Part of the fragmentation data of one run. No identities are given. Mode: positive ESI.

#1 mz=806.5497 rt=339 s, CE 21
184.0736: 13%; 241.0709: 4%; 302.1458: 7%; 413.2660: 50%; 414.2696: 96%; 415.2724: 100%; 416.2752: 46%; 538.0844: 5%; 792.8922: 5%; 806.5511: 16%

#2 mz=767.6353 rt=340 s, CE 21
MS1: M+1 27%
94.9108: 20%; 117.0910: 54%; 144.0748: 20%; 169.7878: 21%; 175.1331: 51%; 184.0740: 39%; 203.0859: 99%; 219.1254: 20%; 483.3524: 100%; 484.3545: 97%; 536.6206: 24%; 609.3467: 23%; 751.6134: 49%

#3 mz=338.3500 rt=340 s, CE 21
256.2635: 100%; 303.3044: 6%; 321.3152: 12%

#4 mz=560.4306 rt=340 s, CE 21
72.9851: 18%; 158.9642: 58%; 170.1539: 38%; 170.9750: 15%; 203.0855: 100%; 203.0966: 17%; 272.2319: 17%; 506.6613: 16%

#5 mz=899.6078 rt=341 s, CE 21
110.0079: 43%; 259.2017: 100%; 309.6868: 43%; 387.4034: 41%; 729.5983: 48%; 795.5954: 48%; 850.9027: 69%; 851.2376: 47%; 899.6077: 89%

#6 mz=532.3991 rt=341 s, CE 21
58.0560: 12%; 142.1224: 100%; 161.9989: 13%; 278.2299: 12%; 413.2664: 34%

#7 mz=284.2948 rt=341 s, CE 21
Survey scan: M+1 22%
284.2946: 100%

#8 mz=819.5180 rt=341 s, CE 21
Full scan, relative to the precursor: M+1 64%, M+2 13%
100.8737: 13%; 133.8563: 17%; 158.9639: 17%; 203.0854: 100%; 279.9688: 16%; 413.2671: 60%; 515.3221: 15%; 518.5541: 14%; 557.6005: 14%; 594.1290: 17%; 616.4417: 14%; 649.6473: 20%; 657.0891: 17%

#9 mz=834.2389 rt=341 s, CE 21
149.0442: 8%; 184.0745: 18%; 203.0861: 46%; 221.0009: 10%; 239.0954: 10%; 267.9756: 9%; 299.0619: 14%; 355.0694: 20%; 356.0710: 15%; 357.0667: 14%; 593.6581: 10%; 631.3450: 9%; 747.4948: 16%; 834.2390: 100%

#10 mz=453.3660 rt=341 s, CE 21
60.0807: 100%; 61.0842: 35%; 125.1322: 19%; 198.0744: 18%; 453.3640: 34%

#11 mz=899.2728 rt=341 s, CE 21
97.0536: 19%; 177.1763: 22%; 203.0856: 100%; 214.9785: 16%; 241.2055: 18%; 259.2015: 30%; 275.0090: 19%; 452.2009: 20%; 541.7446: 20%; 550.3600: 19%; 850.5665: 23%; 851.2359: 25%

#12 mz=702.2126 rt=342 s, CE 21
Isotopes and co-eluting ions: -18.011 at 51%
158.9644: 6%; 223.0636: 27%; 281.0511: 14%; 285.0097: 11%; 297.0821: 16%; 299.0617: 28%; 341.0178: 13%; 355.0697: 100%; 359.0288: 26%; 371.1012: 70%; 429.0891: 46%; 445.1199: 38%; 667.1786: 16%; 702.2123: 52%

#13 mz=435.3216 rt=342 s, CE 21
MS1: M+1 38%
86.0092: 16%; 129.1194: 16%; 277.8069: 17%; 360.8947: 15%; 418.0295: 15%; 435.3245: 100%

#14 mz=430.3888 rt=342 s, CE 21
60.0808: 100%; 64.9774: 24%; 67.0759: 11%; 158.9641: 100%; 182.8588: 9%; 203.0856: 63%; 223.0128: 12%; 308.8437: 12%; 311.2934: 15%; 360.0276: 11%; 394.4386: 12%; 430.3889: 54%

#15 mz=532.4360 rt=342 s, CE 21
88.9297: 12%; 110.0105: 11%; 110.0495: 12%; 125.0627: 11%; 129.0383: 12%; 142.1227: 100%; 186.0276: 13%; 199.8450: 12%; 413.2648: 14%

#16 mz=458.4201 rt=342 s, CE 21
88.1121: 100%; 119.0228: 34%; 280.2570: 33%; 304.8778: 35%; 359.0421: 38%

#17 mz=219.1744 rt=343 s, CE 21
66.0396: 2%; 84.9628: 2%; 124.1416: 2%; 145.1386: 2%; 186.1081: 2%; 219.1743: 100%

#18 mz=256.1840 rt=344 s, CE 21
88.0757: 2%; 194.0092: 7%; 256.1841: 100%

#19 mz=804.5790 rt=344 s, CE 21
301.1412: 5%; 302.1444: 2%; 413.2661: 100%; 414.2695: 98%

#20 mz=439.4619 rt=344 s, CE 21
105.0008: 83%; 124.0097: 78%; 127.9341: 69%; 334.8020: 84%; 337.6850: 74%; 340.7652: 100%

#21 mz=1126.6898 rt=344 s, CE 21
160.0384: 64%; 224.7923: 61%; 418.7090: 60%; 492.4799: 100%; 550.7093: 64%; 576.3660: 72%; 1030.0873: 68%; 1082.3042: 71%; 1108.6748: 73%

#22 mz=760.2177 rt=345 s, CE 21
184.0733: 83%; 221.0856: 5%; 281.0520: 6%; 284.3102: 5%; 299.0614: 16%; 301.0596: 8%; 356.0705: 5%; 359.0291: 6%; 415.0375: 7%; 417.0342: 9%; 431.0858: 7%; 505.1078: 10%; 511.9637: 5%; 760.2192: 100%

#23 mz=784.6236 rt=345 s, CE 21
125.9522: 12%; 184.0736: 42%; 302.8490: 13%; 308.6733: 13%; 393.2965: 58%; 394.3001: 53%; 394.3468: 100%; 413.2669: 33%; 414.2698: 35%; 635.9962: 12%; 717.0856: 14%

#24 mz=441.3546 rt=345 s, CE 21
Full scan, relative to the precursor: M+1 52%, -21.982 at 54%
441.3547: 100%

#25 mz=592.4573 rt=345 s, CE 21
78.9532: 100%; 114.0739: 90%; 316.9142: 89%; 364.8623: 89%; 378.2241: 96%; 479.4832: 86%; 488.7348: 81%

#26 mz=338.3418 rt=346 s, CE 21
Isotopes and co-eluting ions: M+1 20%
256.2634: 8%; 338.3415: 100%

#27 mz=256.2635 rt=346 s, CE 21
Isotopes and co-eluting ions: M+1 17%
194.0094: 2%; 256.2633: 100%

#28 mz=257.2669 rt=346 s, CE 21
195.0124: 1%; 196.0050: 1%; 214.9935: 1%; 239.0104: 1%; 257.2669: 100%

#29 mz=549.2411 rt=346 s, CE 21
89.0599: 27%; 96.0979: 22%; 115.0110: 22%; 154.8150: 20%; 173.0389: 21%; 322.7818: 23%; 413.2665: 100%

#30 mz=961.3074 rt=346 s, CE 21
142.1658: 100%; 251.8930: 89%; 457.7934: 86%; 502.3977: 93%; 548.8422: 93%; 550.9105: 84%

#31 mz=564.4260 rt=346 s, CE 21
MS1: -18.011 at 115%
75.2765: 17%; 106.3997: 20%; 130.5296: 20%; 203.0852: 100%; 215.5228: 19%; 254.3845: 20%

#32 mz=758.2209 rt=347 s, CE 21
149.0449: 9%; 184.0732: 24%; 221.0842: 7%; 225.0430: 3%; 239.0951: 7%; 281.0508: 14%; 299.0618: 32%; 341.0190: 8%; 355.0699: 12%; 359.0290: 11%; 415.0358: 16%; 429.0880: 16%; 503.1074: 11%; 758.2214: 100%

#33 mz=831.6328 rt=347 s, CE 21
126.0205: 16%; 184.0736: 34%; 221.0846: 27%; 236.0495: 17%; 254.9949: 17%; 281.0504: 20%; 282.1778: 17%; 299.0618: 33%; 355.0698: 100%; 364.3525: 15%; 381.0375: 16%; 401.0484: 15%; 413.2655: 33%; 441.3577: 26%

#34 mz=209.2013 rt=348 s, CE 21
149.0233: 29%; 167.0338: 4%; 209.2011: 100%

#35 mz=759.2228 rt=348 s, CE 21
149.0446: 6%; 184.0732: 44%; 221.0848: 6%; 281.0507: 8%; 282.0527: 7%; 299.0618: 19%; 300.0610: 10%; 356.0687: 6%; 359.0287: 10%; 360.0288: 6%; 415.0360: 10%; 416.0349: 7%; 504.1082: 9%; 759.2225: 100%

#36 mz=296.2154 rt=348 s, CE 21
125.1072: 22%; 207.1855: 45%; 296.2155: 100%

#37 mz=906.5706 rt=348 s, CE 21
219.1743: 9%; 355.0702: 7%; 359.0273: 4%; 413.2670: 6%; 429.0898: 7%; 443.1700: 57%; 499.2319: 13%; 555.2957: 16%; 563.2280: 8%; 591.2219: 15%; 609.2319: 29%; 611.3579: 5%; 703.3494: 4%; 906.5732: 100%

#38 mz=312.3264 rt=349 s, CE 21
50.0700: 1%; 129.8475: 1%; 195.7780: 1%; 312.3260: 100%

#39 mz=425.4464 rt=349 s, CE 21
158.9638: 100%; 166.0107: 17%; 271.8354: 20%; 272.2271: 23%; 334.9601: 20%; 369.2785: 41%

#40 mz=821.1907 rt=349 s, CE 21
132.9046: 20%; 133.0862: 27%; 184.0736: 76%; 219.7496: 17%; 225.9174: 18%; 365.9865: 19%; 413.2668: 100%; 429.2385: 30%; 430.2443: 32%; 430.9117: 33%; 508.9308: 22%; 522.5660: 23%

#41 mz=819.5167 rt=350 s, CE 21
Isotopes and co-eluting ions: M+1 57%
184.0733: 18%; 273.1621: 13%; 312.9110: 14%; 331.2828: 13%; 348.3127: 12%; 429.2402: 100%

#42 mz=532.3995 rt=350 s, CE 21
107.9774: 11%; 142.1226: 100%; 178.9734: 11%; 209.2490: 11%; 257.0160: 12%; 413.2661: 39%

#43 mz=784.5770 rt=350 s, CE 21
99.1260: 17%; 112.0941: 16%; 184.0736: 100%; 301.7478: 14%; 393.2960: 82%; 394.3019: 84%; 394.3466: 72%; 413.2669: 52%; 414.2691: 24%; 751.9398: 17%; 784.5767: 50%

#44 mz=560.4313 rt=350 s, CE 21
158.9636: 56%; 170.1542: 100%; 237.2146: 30%; 254.1872: 30%; 424.8976: 46%; 461.9626: 32%; 475.3965: 36%

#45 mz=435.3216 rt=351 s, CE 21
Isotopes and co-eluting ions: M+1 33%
135.1281: 41%; 200.2434: 47%; 242.7426: 39%; 296.7630: 48%; 333.8268: 42%; 398.2125: 37%; 403.1017: 44%; 410.8986: 40%; 435.3242: 100%

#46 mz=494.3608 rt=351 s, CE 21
85.1012: 4%; 86.1046: 4%; 102.1277: 100%; 103.1310: 40%; 322.3467: 2%; 340.3570: 3%; 476.3488: 3%; 494.3599: 17%

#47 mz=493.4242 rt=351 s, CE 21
85.1013: 4%; 102.1277: 100%; 103.1310: 28%

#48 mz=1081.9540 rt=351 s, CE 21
119.1469: 70%; 258.7284: 71%; 360.8299: 80%; 366.3388: 77%; 597.6218: 68%; 684.3900: 100%; 740.6862: 73%

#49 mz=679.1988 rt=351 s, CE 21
181.8379: 5%; 184.0733: 100%; 373.1759: 5%; 413.2657: 46%; 679.1995: 18%

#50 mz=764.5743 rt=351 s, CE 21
102.1276: 100%; 117.9703: 7%; 132.9269: 7%; 154.1187: 7%; 184.0732: 46%; 304.0457: 9%; 386.9970: 8%; 413.2645: 16%; 519.1526: 9%; 640.6539: 8%; 764.5735: 52%

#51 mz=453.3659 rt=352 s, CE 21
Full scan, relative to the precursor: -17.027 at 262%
60.0808: 100%; 61.0842: 32%; 67.0354: 17%; 111.9234: 20%; 194.0296: 21%

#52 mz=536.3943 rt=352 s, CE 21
57.9933: 39%; 117.0492: 37%; 281.0507: 37%; 299.0622: 100%; 299.7993: 38%; 381.7408: 37%; 415.0373: 63%

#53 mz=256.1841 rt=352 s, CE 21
194.0094: 7%; 256.1842: 100%

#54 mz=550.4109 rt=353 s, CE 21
80.9480: 100%; 171.9275: 82%; 184.0732: 69%; 195.0844: 78%; 501.3291: 83%

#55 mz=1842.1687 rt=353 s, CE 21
158.9478: 79%; 163.3444: 81%; 183.7412: 74%; 783.7236: 81%; 785.5798: 87%; 794.5182: 100%; 1089.8375: 96%; 1828.1833: 84%

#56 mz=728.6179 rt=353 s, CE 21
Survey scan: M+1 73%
88.1122: 27%; 96.8753: 23%; 184.0737: 100%; 202.0885: 42%; 203.0512: 25%; 625.0115: 24%; 725.9100: 26%

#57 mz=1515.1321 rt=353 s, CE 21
254.8325: 85%; 349.4360: 80%; 576.8323: 100%; 924.3419: 94%; 1003.9509: 99%; 1365.2850: 99%

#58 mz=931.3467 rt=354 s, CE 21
108.0965: 91%; 144.8408: 75%; 196.7650: 89%; 274.1487: 81%; 319.9035: 100%; 560.6642: 84%; 820.4477: 81%; 870.9488: 82%

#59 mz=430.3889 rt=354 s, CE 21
60.0808: 89%; 98.9841: 11%; 136.1407: 7%; 158.9641: 100%; 219.2335: 10%; 220.7536: 8%; 311.2946: 11%; 430.3886: 38%

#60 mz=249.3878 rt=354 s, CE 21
122.1232: 13%; 203.0855: 100%

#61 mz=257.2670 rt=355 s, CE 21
52.9401: 1%; 164.9131: 1%; 174.0685: 1%; 195.0123: 1%; 196.0050: 1%; 224.8970: 1%; 257.2668: 100%

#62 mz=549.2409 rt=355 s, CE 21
74.9790: 23%; 91.8579: 22%; 109.0631: 23%; 110.8715: 24%; 300.0694: 28%; 413.2664: 100%; 501.4958: 28%; 549.2382: 40%

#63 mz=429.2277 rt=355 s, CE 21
253.7506: 76%; 333.0514: 60%; 340.9938: 71%; 341.0199: 70%; 359.0274: 100%

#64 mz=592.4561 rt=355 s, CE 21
184.1141: 89%; 199.1560: 100%; 399.8679: 86%; 474.4839: 80%

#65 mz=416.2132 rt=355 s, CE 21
202.7687: 100%; 359.7329: 94%

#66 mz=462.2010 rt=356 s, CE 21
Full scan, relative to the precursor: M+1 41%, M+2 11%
163.0605: 21%; 181.0707: 11%; 237.0793: 100%; 281.0520: 3%; 299.0623: 3%; 355.0702: 5%; 371.1010: 2%; 385.1172: 47%; 386.1175: 4%; 462.2010: 26%

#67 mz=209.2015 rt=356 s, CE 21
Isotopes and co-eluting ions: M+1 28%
135.0803: 1%; 149.0232: 30%; 150.0265: 1%; 167.0337: 4%; 209.2010: 100%

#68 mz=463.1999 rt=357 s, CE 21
60.8908: 4%; 74.0964: 100%; 163.0606: 17%; 164.0644: 4%; 181.0714: 6%; 231.9918: 4%; 235.2362: 4%; 237.0793: 43%; 238.0794: 41%; 239.0765: 5%; 338.3416: 10%; 385.1170: 4%; 386.1179: 39%; 463.1993: 18%

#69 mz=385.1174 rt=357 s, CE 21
149.0450: 3%; 163.0604: 93%; 181.0710: 70%; 237.0785: 6%; 281.0509: 11%; 297.0455: 2%; 299.0616: 30%; 385.1167: 100%

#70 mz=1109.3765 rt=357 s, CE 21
270.7673: 63%; 316.9011: 59%; 357.2031: 64%; 366.9856: 60%; 837.4613: 100%

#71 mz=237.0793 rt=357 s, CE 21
57.9404: 2%; 107.0855: 3%; 131.0855: 58%; 222.1405: 5%; 237.0792: 100%

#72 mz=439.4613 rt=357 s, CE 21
57.9857: 100%; 65.9515: 89%; 260.8904: 87%; 306.8204: 98%

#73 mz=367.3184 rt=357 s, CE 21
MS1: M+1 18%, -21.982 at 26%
285.2994: 1%; 367.3184: 100%

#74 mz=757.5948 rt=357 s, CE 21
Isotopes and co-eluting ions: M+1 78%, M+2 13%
149.0454: 2%; 184.0735: 3%; 221.0844: 3%; 225.0434: 2%; 281.0515: 4%; 299.0619: 8%; 301.1419: 3%; 355.0708: 4%; 359.0287: 3%; 367.3181: 8%; 413.2661: 100%; 415.0370: 4%; 429.0892: 2%; 503.1071: 3%

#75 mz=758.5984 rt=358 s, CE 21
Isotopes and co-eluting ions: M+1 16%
149.0449: 19%; 184.0733: 66%; 221.0836: 23%; 225.0430: 14%; 281.0510: 28%; 299.0613: 54%; 341.0183: 13%; 355.0707: 21%; 359.0290: 28%; 413.2660: 72%; 414.2694: 100%; 415.0369: 31%; 429.0876: 30%; 503.1070: 19%

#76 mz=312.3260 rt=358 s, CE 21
57.9979: 1%; 70.0477: 1%; 70.1009: 1%; 77.0059: 1%; 167.1350: 1%; 177.1289: 1%; 206.8291: 1%; 298.7778: 1%; 312.3260: 100%

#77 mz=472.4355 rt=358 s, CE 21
52.0141: 8%; 61.9235: 8%; 80.9481: 11%; 82.9451: 9%; 102.1277: 100%; 138.9981: 7%; 284.1199: 7%; 393.0489: 7%; 414.2706: 15%; 444.3810: 7%; 463.6727: 7%

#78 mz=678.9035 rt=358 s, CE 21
184.0733: 100%; 194.0840: 12%; 264.2681: 12%; 274.0924: 17%; 413.2661: 92%; 462.6707: 13%; 496.2062: 11%; 520.5087: 11%; 539.4832: 11%; 563.0547: 10%; 571.6044: 10%; 572.0449: 13%; 594.2166: 12%; 610.8394: 22%

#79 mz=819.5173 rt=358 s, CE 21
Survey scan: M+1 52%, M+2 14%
124.1317: 12%; 184.0735: 46%; 233.8621: 14%; 257.9961: 13%; 268.8626: 11%; 323.2286: 12%; 413.7603: 13%; 429.2403: 100%; 530.8190: 11%

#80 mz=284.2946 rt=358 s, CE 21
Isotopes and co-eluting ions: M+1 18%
284.2946: 100%

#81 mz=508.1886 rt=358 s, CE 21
104.1074: 2%; 237.0792: 100%; 311.0978: 2%; 327.6904: 2%; 459.1350: 13%; 508.1884: 23%

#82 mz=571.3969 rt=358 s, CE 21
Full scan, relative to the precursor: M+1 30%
571.3965: 100%

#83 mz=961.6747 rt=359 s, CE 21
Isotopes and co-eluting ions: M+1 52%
301.1411: 4%; 413.2661: 100%; 414.2694: 5%; 571.3964: 14%; 961.6741: 8%

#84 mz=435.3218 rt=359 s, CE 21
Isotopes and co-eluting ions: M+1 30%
169.1405: 27%; 314.3616: 32%; 390.9148: 30%; 435.3254: 100%

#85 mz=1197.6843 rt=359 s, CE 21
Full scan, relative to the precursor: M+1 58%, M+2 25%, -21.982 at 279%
132.9870: 4%; 202.0900: 2%; 226.0686: 3%; 336.0664: 100%; 337.0701: 19%; 745.5370: 3%; 884.6078: 23%; 885.6096: 54%; 886.6122: 4%; 907.5867: 2%; 1179.6727: 6%; 1180.6750: 36%; 1181.6790: 3%; 1197.6835: 41%

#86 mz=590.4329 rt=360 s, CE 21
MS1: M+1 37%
102.1277: 100%; 103.1311: 17%; 128.0944: 4%; 150.1680: 4%; 254.0181: 5%; 310.9174: 5%; 511.2442: 4%; 544.5403: 4%

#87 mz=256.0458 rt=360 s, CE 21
88.0757: 12%; 194.0092: 57%; 256.0460: 100%

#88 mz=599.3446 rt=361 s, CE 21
136.9087: 4%; 302.7807: 5%; 314.0839: 29%; 343.7575: 4%; 372.8966: 5%; 422.2443: 4%; 507.3346: 4%; 599.3442: 100%

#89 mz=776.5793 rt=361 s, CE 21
184.0733: 100%; 281.0518: 2%; 355.0705: 12%; 356.0703: 3%; 359.0285: 6%; 371.1011: 9%; 429.0899: 4%; 430.0879: 2%; 445.1193: 3%; 741.1968: 2%; 742.1923: 2%; 758.5688: 3%; 776.5798: 93%

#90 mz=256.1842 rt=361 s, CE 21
194.0093: 7%; 256.1842: 100%

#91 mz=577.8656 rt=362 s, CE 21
88.1121: 100%; 89.1156: 16%; 95.0380: 4%; 122.9217: 5%; 122.9489: 5%; 225.2831: 4%; 233.0052: 5%; 290.2315: 4%; 374.3131: 4%; 395.8894: 4%; 403.0540: 6%; 429.6621: 5%

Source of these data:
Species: Homo sapiens; human cytomegalovirus
Instrument: Thermo Orbitrap Exploris 240
Study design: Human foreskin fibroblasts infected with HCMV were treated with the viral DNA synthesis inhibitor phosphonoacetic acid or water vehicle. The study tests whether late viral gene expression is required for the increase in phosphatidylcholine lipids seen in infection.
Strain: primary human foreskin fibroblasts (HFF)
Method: positive mode, reversed phase C18
Time: 72 hours post infection
Dose: 100 ug/mL
Material: cultured primary fibroblast cells
Treatment: HCMV infection with phosphonoacetic acid
Dataset: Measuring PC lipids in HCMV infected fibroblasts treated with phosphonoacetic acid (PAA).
